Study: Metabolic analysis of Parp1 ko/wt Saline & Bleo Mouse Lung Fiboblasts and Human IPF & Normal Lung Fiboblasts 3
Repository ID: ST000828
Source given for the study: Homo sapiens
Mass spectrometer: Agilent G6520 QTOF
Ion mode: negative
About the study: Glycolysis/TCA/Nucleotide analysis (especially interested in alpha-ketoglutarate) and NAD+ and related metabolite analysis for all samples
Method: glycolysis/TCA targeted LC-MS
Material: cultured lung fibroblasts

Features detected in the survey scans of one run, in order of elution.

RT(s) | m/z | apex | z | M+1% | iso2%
628 | 339.039 | 8.2e2 | - | - | -
628 | 316.064 | 8.1e2 | - | - | -
629 | 114.020 | 2.4e3 | - | - | -
629 | 298.992 | 2.2e3 | - | - | -
629 | 305.034 | 1.1e3 | - | - | -
629 | 299.882 | 9.1e2 | - | - | -
629 | 223.023 | 8.9e2 | - | - | -
630 | 161.993 | 3.0e3 | - | - | -
630 | 256.236 | 1.1e3 | - | - | -
631 | 248.043 | 2.1e3 | - | - | -
631 | 210.929 | 1.0e3 | - | - | -
631 | 359.835 | 1.0e3 | - | - | -
631 | 186.040 | 8.1e2 | - | - | -
631 | 533.707 | 8.1e2 | - | - | -
632 | 221.013 | 2.7e3 | - | - | -
632 | 208.934 | 2.3e3 | - | - | -
632 | 415.794 | 1.1e3 | - | - | -
632 | 284.267 | 9.2e2 | - | - | -
632 | 761.146 | 8.6e2 | - | - | -
633 | 215.048 | 3.5e3 | - | - | -
633 | 187.044 | 1.0e3 | - | - | -
633 | 163.991 | 9.4e2 | - | - | -
633 | 417.795 | 8.9e2 | - | - | -
633 | 286.929 | 7.5e2 | - | - | -
634 | 155.064 | 2.0e3 | - | - | -
634 | 357.838 | 1.6e3 | - | - | -
634 | 707.586 | 8.0e2 | - | - | -
635 | 273.010 | 1.2e3 | - | - | -
635 | 299.878 | 9.7e2 | - | - | -
635 | 473.752 | 9.2e2 | - | - | -
635 | 531.712 | 8.0e2 | - | - | -
636 | 172.958 | 1.1e3 | - | - | -
636 | 589.669 | 9.1e2 | - | - | -
637 | 113.034 | 3.0e3 | - | - | -
637 | 885.457 | 1.3e3 | - | - | -
637 | 591.668 | 1.1e3 | - | - | -
637 | 649.620 | 1.0e3 | - | - | -
637 | 239.926 | 7.6e2 | - | - | -
638 | 298.997 | 1.2e3 | - | - | -
638 | 887.453 | 8.8e2 | - | - | -
639 | 881.459 | 1.2e3 | - | - | -
641 | 223.019 | 1.6e3 | - | - | -
641 | 709.580 | 7.9e2 | - | - | -
642 | 305.028 | 1.7e3 | - | - | -
642 | 759.148 | 1.0e3 | - | - | -
642 | 241.216 | 8.9e2 | - | - | -
642 | 281.250 | 7.7e2 | - | - | -
643 | 382.718 | 1.5e3 | - | - | -
643 | 883.454 | 1.4e3 | - | - | -
643 | 915.533 | 8.7e2 | - | - | -
644 | 280.978 | 1.1e3 | - | - | -
644 | 801.620 | 7.7e2 | - | - | -
644 | 647.631 | 7.5e2 | - | - | -
645 | 503.839 | 1.9e3 | - | - | -
645 | 857.576 | 1.2e3 | - | - | -
645 | 296.050 | 8.3e2 | - | - | -
645 | 885.542 | 7.8e2 | - | - | -
646 | 212.020 | 1.6e3 | - | - | -
646 | 799.623 | 1.5e3 | - | - | -
647 | 973.499 | 2.8e3 | - | - | -
647 | 507.834 | 2.0e3 | - | - | -
647 | 305.022 | 1.6e3 | - | - | -
647 | 883.990 | 9.6e2 | - | - | -
648 | 189.005 | 2.3e3 | - | - | -
648 | 739.666 | 2.1e3 | - | - | -
648 | 797.625 | 2.0e3 | - | - | -
648 | 737.668 | 1.7e3 | - | - | -
648 | 683.706 | 1.7e3 | - | - | -
648 | 977.493 | 1.3e3 | - | - | -
648 | 567.790 | 9.2e2 | - | - | -
648 | 152.993 | 8.2e2 | - | - | -
648 | 647.624 | 8.2e2 | - | - | -
648 | 685.700 | 7.9e2 | - | - | -
648 | 825.994 | 7.6e2 | - | - | -
649 | 561.798 | 1.4e3 | - | - | -
649 | 300.037 | 1.3e3 | - | - | -
649 | 191.002 | 9.9e2 | - | - | -
649 | 171.137 | 9.7e2 | - | - | -
649 | 913.539 | 9.4e2 | - | - | -
649 | 953.512 | 7.9e2 | - | - | -
649 | 1147.369 | 7.9e2 | - | - | -
650 | 971.500 | 2.3e3 | - | - | -
650 | 975.497 | 2.2e3 | - | - | -
650 | 741.663 | 1.6e3 | - | - | -
650 | 1033.453 | 9.5e2 | - | - | -
650 | 822.403 | 8.8e2 | - | - | -
650 | 214.180 | 8.2e2 | - | - | -
650 | 296.053 | 7.5e2 | - | - | -
651 | 505.836 | 2.7e3 | - | - | -
651 | 565.792 | 1.9e3 | - | - | -
651 | 855.586 | 1.1e3 | - | - | -
651 | 881.462 | 8.7e2 | - | - | -
651 | 172.957 | 8.2e2 | - | - | -
651 | 1091.412 | 8.0e2 | - | - | -
651 | 884.969 | 7.6e2 | - | - | -
651 | 885.537 | 7.6e2 | - | - | -
651 | 979.491 | 7.4e2 | - | - | -
652 | 572.298 | 1.5e3 | - | - | -
652 | 969.504 | 1.4e3 | - | - | -
652 | 625.748 | 1.3e3 | - | - | -
